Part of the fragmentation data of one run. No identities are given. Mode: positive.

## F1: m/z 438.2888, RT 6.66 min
Intense (> 40 %): 155.0671 266.2790
Moderate (10–40 %): 89.0588 157.0830 267.2823 284.2887
Faint (≤ 10 %): 111.0411 145.1194 155.0076 156.0706 163.1287 173.0767 364.2520 438.2899

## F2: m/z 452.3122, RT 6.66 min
Intense (> 40 %): 155.0668 163.1292
Moderate (10–40 %): 89.0583 111.0415 145.1189 156.0710 157.0828 173.0772 217.1017 255.1533 317.1889
Faint (≤ 10 %): 107.0686 261.1266 295.0645

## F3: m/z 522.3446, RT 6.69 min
Intense (> 40 %): 184.0692
Moderate (10–40 %): 104.1050 522.3447
Faint (≤ 10 %): 86.0953 124.9977 185.0719 258.1043 339.2823 504.3344

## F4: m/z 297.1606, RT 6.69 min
Intense (> 40 %): 93.0694 105.0317 151.1094 179.1399 197.0078 215.0181 297.1606
Moderate (10–40 %): 95.0468 95.0838 107.0832 135.1141 149.0562 163.0233 178.9971

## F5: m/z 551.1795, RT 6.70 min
Intense (> 40 %): 149.0564
Moderate (10–40 %): 105.0316
Faint (≤ 10 %): 150.0600 193.0810

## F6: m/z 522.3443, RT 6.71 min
Intense (> 40 %): 184.0691
Moderate (10–40 %): 104.1053 522.3450
Faint (≤ 10 %): 86.0952 124.9972 185.0727 339.2812 504.3350

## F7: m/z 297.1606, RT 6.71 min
Intense (> 40 %): 93.0688 95.0839 107.0837 135.1138 151.1080 179.1389
Moderate (10–40 %): 81.0690 91.0519 105.0678 109.0986 119.0834 133.0974 153.1232 161.1294

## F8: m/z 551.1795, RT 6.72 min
Intense (> 40 %): 149.0564
Moderate (10–40 %): 105.0315
Faint (≤ 10 %): 150.0602 163.0716 193.0818 333.0876

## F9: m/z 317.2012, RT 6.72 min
Intense (> 40 %): 149.0565
Moderate (10–40 %): 105.0315 150.0592

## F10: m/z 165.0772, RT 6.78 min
Intense (> 40 %): 105.0333
Moderate (10–40 %): 77.0379 95.0476 106.0360
Faint (≤ 10 %): 96.0508

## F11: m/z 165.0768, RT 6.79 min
Intense (> 40 %): 105.0331
Moderate (10–40 %): 77.0379 95.0475 106.0361
Faint (≤ 10 %): 96.0509

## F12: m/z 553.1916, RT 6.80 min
Intense (> 40 %): 553.1937
Moderate (10–40 %): 333.0861 431.1586
Faint (≤ 10 %): 105.0312 106.0476 149.0570 150.0589 163.0727 164.0743 227.1230 290.2072 293.2048 334.0894 432.1581

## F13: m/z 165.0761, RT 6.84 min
Intense (> 40 %): 105.0328
Moderate (10–40 %): 77.0374 95.0470 106.0356
Faint (≤ 10 %): 96.0497

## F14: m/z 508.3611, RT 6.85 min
Intense (> 40 %): 104.1039 184.0673 508.3600
Moderate (10–40 %): 86.0952 105.0311 124.9960 163.0702 339.2793 362.1168 399.1010 503.1238
Faint (≤ 10 %): 133.0812 301.1002 506.3495

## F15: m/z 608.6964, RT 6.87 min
Intense (> 40 %): 89.0577 133.0823 177.1068 247.1974
Moderate (10–40 %): 102.0646 121.0613 124.0780 144.0732 165.0858 166.0857 291.2226 407.1902 451.2168 495.2405

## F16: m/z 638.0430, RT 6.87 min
Intense (> 40 %): 89.0577 133.0819 177.1069 247.1980
Moderate (10–40 %): 121.0605 124.0774 144.0728 147.0766 166.0861 291.2236 337.1955 407.1915 451.2153 495.2433

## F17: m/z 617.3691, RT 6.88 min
Intense (> 40 %): 89.0576 133.0818 177.1071 247.1978 539.9886
Moderate (10–40 %): 102.0647 121.0612 124.0772 147.0760 291.2234 407.1907 451.2167 477.9745 558.0004

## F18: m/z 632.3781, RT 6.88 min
Intense (> 40 %): 89.0578 121.0610 133.0820 177.1069 247.1989
Moderate (10–40 %): 102.0652 124.0769 144.0727 165.0859 291.2239 337.1943 407.1905 451.2169 495.2409

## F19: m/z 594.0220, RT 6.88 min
Intense (> 40 %): 89.0579 121.0610 133.0819 177.1068 247.1981
Moderate (10–40 %): 102.0656 124.0777 144.0726 147.0764 166.0855 291.2232 407.1922 451.2161 495.2426

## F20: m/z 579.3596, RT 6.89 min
Intense (> 40 %): 89.0592 121.0636 133.0845 177.1101 247.2022
Moderate (10–40 %): 102.0668 124.0791 144.0752 147.0785 165.0887 291.2277 407.1989 451.2250 495.2524

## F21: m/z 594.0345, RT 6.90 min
Intense (> 40 %): 89.0593 121.0635 133.0846 177.1096 247.2026
Moderate (10–40 %): 102.0668 144.0749 147.0779 165.0892 166.0897 291.2285 407.2003 451.2246 495.2507

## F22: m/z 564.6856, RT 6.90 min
Intense (> 40 %): 89.0597 121.0633 133.0846 177.1103 247.2026
Moderate (10–40 %): 102.0670 124.0799 165.0892 291.2282 407.1992 451.2270 561.3903 561.4817 562.4862

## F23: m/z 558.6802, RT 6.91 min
Intense (> 40 %): 89.0591 121.0635 133.0844 177.1102 247.2026
Moderate (10–40 %): 80.0545 102.0668 124.0793 147.0779 165.0888 291.2283 407.2002 451.2259 495.2513

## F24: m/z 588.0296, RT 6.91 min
Intense (> 40 %): 89.0593 121.0635 133.0846 177.1099 247.2025
Moderate (10–40 %): 102.0668 124.0791 144.0749 147.0783 165.0893 291.2285 407.1985 451.2259 495.2526

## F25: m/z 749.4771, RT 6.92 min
Intense (> 40 %): 89.0609 133.0868 177.1134 247.2068 291.2335 746.4470 746.9498
Moderate (10–40 %): 121.0655 124.0821 144.0781 165.0919 166.0923 451.2332 747.4556

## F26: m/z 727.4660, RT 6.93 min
Intense (> 40 %): 89.0610 133.0870 177.1134 247.2073 291.2334 724.4341
Moderate (10–40 %): 102.0689 121.0655 124.0820 144.0785 146.0949 165.0921 724.9361 725.4399

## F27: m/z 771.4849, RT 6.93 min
Intense (> 40 %): 89.0608 133.0868 177.1133 247.2070 291.2338 768.4615 768.9667
Moderate (10–40 %): 121.0657 124.0819 144.0779 165.0924 166.0921 451.2325 769.4739

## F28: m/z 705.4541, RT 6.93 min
Intense (> 40 %): 89.0610 133.0869 177.1133 247.2070 291.2340 702.4203
Moderate (10–40 %): 102.0692 121.0656 124.0818 147.0818 155.1003 165.0917 702.9242 703.4242

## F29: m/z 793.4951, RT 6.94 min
Intense (> 40 %): 89.0611 133.0868 177.1133 247.2066 291.2337 790.4733 790.9819
Moderate (10–40 %): 121.0654 124.0815 144.0779 166.0915 407.2068 451.2327 791.4888

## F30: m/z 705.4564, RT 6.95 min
Intense (> 40 %): 89.0615 133.0879 177.1142 247.2086 291.2352 702.4246 702.9265
Moderate (10–40 %): 102.0694 121.0666 124.0827 147.0825 165.0930 451.2364 703.4285

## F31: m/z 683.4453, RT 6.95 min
Intense (> 40 %): 89.0614 133.0876 177.1144 247.2086 680.4108 680.9132
Moderate (10–40 %): 102.0691 121.0663 124.0825 147.0819 155.1017 165.0929 291.2354 681.4153

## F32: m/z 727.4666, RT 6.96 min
Intense (> 40 %): 89.0616 133.0878 177.1142 247.2085 291.2356 724.4379 724.9411
Moderate (10–40 %): 121.0664 124.0826 144.0791 165.0929 166.0921 451.2356 725.4434

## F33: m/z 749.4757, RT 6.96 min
Intense (> 40 %): 89.0616 133.0876 177.1145 247.2084 291.2355 746.4509 746.9558
Moderate (10–40 %): 121.0666 124.0831 144.0791 165.0932 166.0933 451.2363 747.4574

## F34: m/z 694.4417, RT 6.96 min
Intense (> 40 %): 89.0615 133.0877 177.1144 247.2086 291.2360
Moderate (10–40 %): 121.0661 144.0790 147.0821 165.0928 166.0926 221.1415 407.2102 451.2359 495.2635

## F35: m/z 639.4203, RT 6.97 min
Intense (> 40 %): 89.0619 121.0667 133.0882 177.1149 247.2096 636.3860 636.8882
Moderate (10–40 %): 102.0699 124.0830 147.0828 165.0940 291.2367 451.2377 637.3903

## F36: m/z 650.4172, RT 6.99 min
Intense (> 40 %): 89.0618 133.0882 177.1153 247.2102 291.2376
Moderate (10–40 %): 121.0671 144.0799 147.0827 165.0939 166.0938 337.1112 407.2112 451.2386 495.2649

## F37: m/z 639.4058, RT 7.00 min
Intense (> 40 %): 89.0617 133.0879 177.1148 247.2090 636.3861 636.8868
Moderate (10–40 %): 121.0668 144.0793 147.0828 165.0939 291.2356 407.2097 451.2377 637.3883

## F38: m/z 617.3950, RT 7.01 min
Intense (> 40 %): 89.0616 121.0667 133.0880 247.2092 540.0142 614.3727 614.8732
Moderate (10–40 %): 144.0794 147.0826 177.1155 291.2363 451.2363 558.0272 615.3751

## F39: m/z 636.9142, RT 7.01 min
Intense (> 40 %): 89.0618 121.0664 133.0878 177.1143 247.2091 291.2362
Moderate (10–40 %): 124.0830 144.0794 147.0827 165.0931 166.0925 407.2109 451.2374 495.2634

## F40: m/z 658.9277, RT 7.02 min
Intense (> 40 %): 89.0617 133.0882 177.1141 247.2090 291.2366
Moderate (10–40 %): 121.0665 144.0797 147.0828 149.0985 165.0935 166.0929 365.1416 407.2094 451.2385

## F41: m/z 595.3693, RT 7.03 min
Intense (> 40 %): 595.3653
Moderate (10–40 %): 133.0875 592.3565 592.8575
Faint (≤ 10 %): 89.0615 121.0663 147.0824 165.0926 177.1147 247.2083 291.2354 407.2089 451.2349 593.3598

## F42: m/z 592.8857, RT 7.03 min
Intense (> 40 %): 89.0617 121.0663 133.0876 177.1140 247.2083
Moderate (10–40 %): 144.0790 147.0826 149.0985 165.0930 166.0929 291.2349 407.2081 451.2359 495.2634

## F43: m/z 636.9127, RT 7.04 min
Intense (> 40 %): 89.0612 121.0662 133.0878 177.1137 247.2087 291.2361
Moderate (10–40 %): 144.0792 147.0819 149.0982 165.0918 166.0925 337.1089 407.2076 451.2369

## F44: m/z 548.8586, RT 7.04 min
Intense (> 40 %): 89.0615 121.0664 133.0875 149.0616 163.0776 177.1143 247.2083 291.2347
Moderate (10–40 %): 85.1033 105.0359 144.0794 147.0824 407.2084 451.2349

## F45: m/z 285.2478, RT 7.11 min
Intense (> 40 %): 95.0877 285.2473
Moderate (10–40 %): 69.0740 71.0875 81.0730 83.0872 85.1031 89.0614 97.1030 103.0785 107.0883 109.1042 229.2214 247.2334

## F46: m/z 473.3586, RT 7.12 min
Intense (> 40 %): 112.0309 217.1315 223.0530 303.1894 322.2333 473.3546
Moderate (10–40 %): 121.0354 131.0044 149.0149 167.0263 285.1799 322.7357 359.2174 377.2270

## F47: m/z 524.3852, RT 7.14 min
Intense (> 40 %): 184.0779
Moderate (10–40 %): 104.1100 341.3143 524.3854
Faint (≤ 10 %): 86.0996 125.0030 185.0811 258.1164 506.3742

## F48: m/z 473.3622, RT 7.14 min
Intense (> 40 %): 112.0313 217.1331 223.0543 322.2351 473.3577
Moderate (10–40 %): 121.0373 131.0052 149.0154 285.1818 303.1921 322.7372 359.2199 377.2320
Faint (≤ 10 %): 167.0270

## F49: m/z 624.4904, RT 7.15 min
Intense (> 40 %): 622.0461
Moderate (10–40 %): 540.0205
Faint (≤ 10 %): 217.1331 322.2357 478.0013 558.0321

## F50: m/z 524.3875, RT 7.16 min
Intense (> 40 %): 184.0788
Moderate (10–40 %): 104.1105 341.3158 524.3881
Faint (≤ 10 %): 86.0999 125.0035 185.0821 342.3185 506.3755 521.3253

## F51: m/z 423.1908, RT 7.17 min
Intense (> 40 %): 301.1509 423.1911
Moderate (10–40 %): 420.2953
Faint (≤ 10 %): 105.0372 179.1112 180.9939 302.1532 339.2306 371.2227 421.2938

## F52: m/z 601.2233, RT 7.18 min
Intense (> 40 %): 601.2237
Moderate (10–40 %): 233.0855 381.1065
Faint (≤ 10 %): 89.0625 133.0901 163.0803 234.0893 265.2601 283.2721 341.3142 365.1473 382.1098 479.1839 599.3759

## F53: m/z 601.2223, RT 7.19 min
Intense (> 40 %): 601.2216
Moderate (10–40 %): 233.0848 381.1049
Faint (≤ 10 %): 89.0622 133.0897 149.0635 163.0798 234.0878 261.1158 341.3152 382.1089 479.1813 480.1844 599.3743

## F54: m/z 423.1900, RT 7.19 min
Intense (> 40 %): 423.1906
Moderate (10–40 %): 301.1499 420.2921
Faint (≤ 10 %): 105.0370 133.0926 163.0815 180.9954 274.1905 302.1526 421.2408 421.2951

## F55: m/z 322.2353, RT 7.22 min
Intense (> 40 %): 149.0159 303.1923
Moderate (10–40 %): 112.0316 131.0054 167.0277 223.0559 285.1813 304.1947
Faint (≤ 10 %): 93.0230 95.0889 112.9928 121.0375 267.1702 286.1846

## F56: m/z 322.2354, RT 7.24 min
Intense (> 40 %): 149.0156 303.1932
Moderate (10–40 %): 131.0051 167.0269 223.0551 285.1804 304.1950
Faint (≤ 10 %): 95.0878 109.1068 112.0316 112.9949 267.1704 285.2464 286.1858

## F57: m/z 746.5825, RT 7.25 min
Intense (> 40 %): 89.0629 133.0896 177.1160 746.5850
Moderate (10–40 %): 85.1040 117.0944 221.1444 729.5556 730.5624
Faint (≤ 10 %): 113.1351 265.1711 271.2724 315.2966 547.3515

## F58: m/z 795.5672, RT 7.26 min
Intense (> 40 %): 795.5671
Faint (≤ 10 %): 89.0626 133.0891 177.1176 792.4882 792.6149 792.9907 793.5079

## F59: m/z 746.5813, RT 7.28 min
Intense (> 40 %): 133.0888 177.1154 746.5799
Moderate (10–40 %): 89.0625 221.1418 729.5541 730.5555
Faint (≤ 10 %): 99.1192 113.1356 117.0936 127.1511 134.0912 271.2686 315.2962

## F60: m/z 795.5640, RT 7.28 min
Intense (> 40 %): 795.5637
Faint (≤ 10 %): 89.0634 133.0882 177.1165 477.2552 478.2608 792.4891 792.6130 793.4888 793.5475

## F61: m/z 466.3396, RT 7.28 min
Intense (> 40 %): 294.3220
Moderate (10–40 %): 89.0623 133.0889 295.3250 312.3323 463.3130 464.3191 466.3402
Faint (≤ 10 %): 85.1041 155.0129 177.1153 313.3364 364.3302 392.3043

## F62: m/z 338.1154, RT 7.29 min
Intense (> 40 %): 189.0478 207.0571 233.0740 251.0872 277.1020 318.2110 338.1153
Moderate (10–40 %): 163.0341 181.0443 227.1117 249.1233 296.2052 318.7155 321.1293

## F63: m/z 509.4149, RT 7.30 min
Intense (> 40 %): 89.0624 133.0885 507.3421
Moderate (10–40 %): 71.0883 85.1041 104.1095 105.0353 177.1151 184.0777 333.1912
Faint (≤ 10 %): 195.1272 283.1817 340.2267 377.2231

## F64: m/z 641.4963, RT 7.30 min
Intense (> 40 %): 89.0620 133.0882 177.1152
Moderate (10–40 %): 85.1041 639.4180
Faint (≤ 10 %): 71.0882 99.1165 111.1191 113.1342 117.0931 183.2138 221.1422 459.2828 638.3839

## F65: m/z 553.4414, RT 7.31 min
Intense (> 40 %): 89.0620 133.0881 184.0758
Moderate (10–40 %): 71.0877 85.1037 104.1093 134.0935 177.1150 367.3261 551.3651
Faint (≤ 10 %): 97.1036 113.1341 261.2257 550.3979

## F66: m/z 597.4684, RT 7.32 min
Intense (> 40 %): 89.0621 133.0886 177.1162
Moderate (10–40 %): 85.1021 134.0911 595.3936
Faint (≤ 10 %): 71.0866 113.1342 163.0777 178.1172 221.1444 371.2382 415.2630 583.4535

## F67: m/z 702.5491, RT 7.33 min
Intense (> 40 %): 89.0618 133.0882 177.1151 702.5500
Moderate (10–40 %): 85.1035 113.1347 183.2141 184.0771 221.1417 315.2955 365.1411 685.5245 686.5250
Faint (≤ 10 %): 127.1507

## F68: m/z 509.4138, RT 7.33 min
Intense (> 40 %): 89.0619 133.0885 177.1149
Moderate (10–40 %): 85.1047 104.1090 149.0619 181.0283 184.0769 283.1819 327.2059 507.3426
Faint (≤ 10 %): 117.0934 333.1942 375.2050

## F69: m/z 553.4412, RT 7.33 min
Intense (> 40 %): 89.0621 133.0885 177.1145
Moderate (10–40 %): 85.1034 134.0926 184.0764 551.3662
Faint (≤ 10 %): 71.0883 111.1199 221.1431 333.1931 367.3294 371.2324 539.4296

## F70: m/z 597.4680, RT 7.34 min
Intense (> 40 %): 89.0622 133.0885 177.1154
Moderate (10–40 %): 85.1017 595.3877
Faint (≤ 10 %): 113.1355 117.0934 127.1508 134.0909 221.1427 311.2625 341.3107 594.4075 595.2672

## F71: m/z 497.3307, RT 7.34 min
Intense (> 40 %): 497.3294
Moderate (10–40 %): 89.0616 133.0889 494.3217 494.8228
Faint (≤ 10 %): 144.0798 177.1152 289.1692 311.1907 329.2065 333.1956 443.3430 495.3268 495.8243

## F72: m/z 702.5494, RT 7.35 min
Intense (> 40 %): 89.0619 133.0882 177.1150 702.5486
Moderate (10–40 %): 85.1037 183.2136 184.0771 221.1416 365.1422 685.5234
Faint (≤ 10 %): 117.0920 127.1504 134.0914 686.5276

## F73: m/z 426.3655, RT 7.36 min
Intense (> 40 %): 85.0305 426.3656
Moderate (10–40 %): 144.1046
Faint (≤ 10 %): 89.0615 121.1042 133.0882 207.0593 247.2487 251.0840 265.2575 367.2894 368.2991 373.2332 406.2641

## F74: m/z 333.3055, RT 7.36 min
Intense (> 40 %): 149.0620
Moderate (10–40 %): 105.0356
Faint (≤ 10 %): 71.0871 85.1046 89.0639 133.0889 150.0656 160.9946 215.0278

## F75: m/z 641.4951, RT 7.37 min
Intense (> 40 %): 89.0610 133.0883
Moderate (10–40 %): 85.1028 177.1146 365.1443 638.3880 638.8910 639.3913
Faint (≤ 10 %): 113.1354 117.0921 127.1522 149.0597 183.2133 221.1401

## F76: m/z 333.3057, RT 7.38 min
Intense (> 40 %): 149.0623
Moderate (10–40 %): 105.0362 150.0658
Faint (≤ 10 %): 85.1042 89.0626 106.0385 131.0043 133.0879 151.0993 197.0141 215.0296 329.2061

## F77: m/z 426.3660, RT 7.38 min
Intense (> 40 %): 85.0305 426.3657
Moderate (10–40 %): 144.1060 277.0990 367.2899
Faint (≤ 10 %): 89.0618 95.0876 133.0877 135.1201 207.0578 251.0820 265.2593 406.2663 406.7699

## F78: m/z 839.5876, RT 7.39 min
Intense (> 40 %): 839.5864
Faint (≤ 10 %): 89.0614 133.0878 177.1147 501.2713 835.6443 836.6349

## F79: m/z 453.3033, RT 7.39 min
Intense (> 40 %): 450.2933 450.7965 453.3021
Moderate (10–40 %): 89.0610 133.0893 451.3029
Faint (≤ 10 %): 177.1154 183.0759 207.0570 233.0734 251.0836 277.0979 296.1975 428.2788

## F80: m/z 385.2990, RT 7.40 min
Intense (> 40 %): 385.3004
Faint (≤ 10 %): 85.1044 163.0316 183.0820 207.0585 233.0735 251.0850 271.1375 277.1008 303.1180 321.1291 327.1656 362.2354 362.7387

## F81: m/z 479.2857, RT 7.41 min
Intense (> 40 %): 219.0091
Moderate (10–40 %): 137.0024 191.0127 200.9983
Faint (≤ 10 %): 89.0619 133.0888 147.0237 193.0658 220.0127 237.0204 275.0741 293.0835 349.1477 477.3249

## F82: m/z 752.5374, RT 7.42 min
Intense (> 40 %): 751.5333
Moderate (10–40 %): 752.5368

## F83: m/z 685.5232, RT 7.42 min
Intense (> 40 %): 89.0618 133.0882 177.1149
Moderate (10–40 %): 85.1032 183.2138
Faint (≤ 10 %): 71.0882 113.1325 127.1506 131.0723 134.0912 141.1657 221.1405 387.1766 682.4556

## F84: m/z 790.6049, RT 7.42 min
Intense (> 40 %): 89.0614 133.0878 177.1148 790.6050
Moderate (10–40 %): 85.1039 117.0932 127.1499 183.2136 221.1419 773.5755
Faint (≤ 10 %): 113.1350 265.1683 271.2677 774.5811

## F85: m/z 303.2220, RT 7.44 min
Intense (> 40 %): 89.0256
Moderate (10–40 %): 71.0152 145.0894
Faint (≤ 10 %): 90.0285 99.0102

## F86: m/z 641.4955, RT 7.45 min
Intense (> 40 %): 325.2043 337.1104
Moderate (10–40 %): 89.0621 133.0880 326.2070 338.1134
Faint (≤ 10 %): 177.1157 327.2075

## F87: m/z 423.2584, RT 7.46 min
Intense (> 40 %): 152.9975 180.9928
Moderate (10–40 %): 134.9866 162.9821 199.0036
Faint (≤ 10 %): 181.9965 237.0565

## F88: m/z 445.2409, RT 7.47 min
Intense (> 40 %): 443.3426 445.2409
Moderate (10–40 %): 179.0713 259.0384 315.1026 333.1133 389.1772
Faint (≤ 10 %): 177.0316 287.1066 343.1712 371.1659 390.1802

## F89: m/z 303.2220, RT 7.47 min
Intense (> 40 %): 89.0258
Moderate (10–40 %): 71.0154 145.0885
Faint (≤ 10 %): 99.0103 135.0316 179.0057 228.9854

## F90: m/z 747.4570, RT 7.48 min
Intense (> 40 %): 445.2411
Moderate (10–40 %): 446.2443
Faint (≤ 10 %): 389.1772 447.2478

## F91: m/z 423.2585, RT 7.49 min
Intense (> 40 %): 152.9975 180.9928
Moderate (10–40 %): 134.9866 162.9820 199.0036
Faint (≤ 10 %): 181.9962 237.0565

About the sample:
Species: Homo sapiens
MS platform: maXis
Preparation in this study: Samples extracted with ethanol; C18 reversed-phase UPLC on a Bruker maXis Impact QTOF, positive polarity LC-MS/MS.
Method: C18 RP-UPLC maXis Impact positive mode
Clinical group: healthy late preterm infant
Material: feces
MassIVE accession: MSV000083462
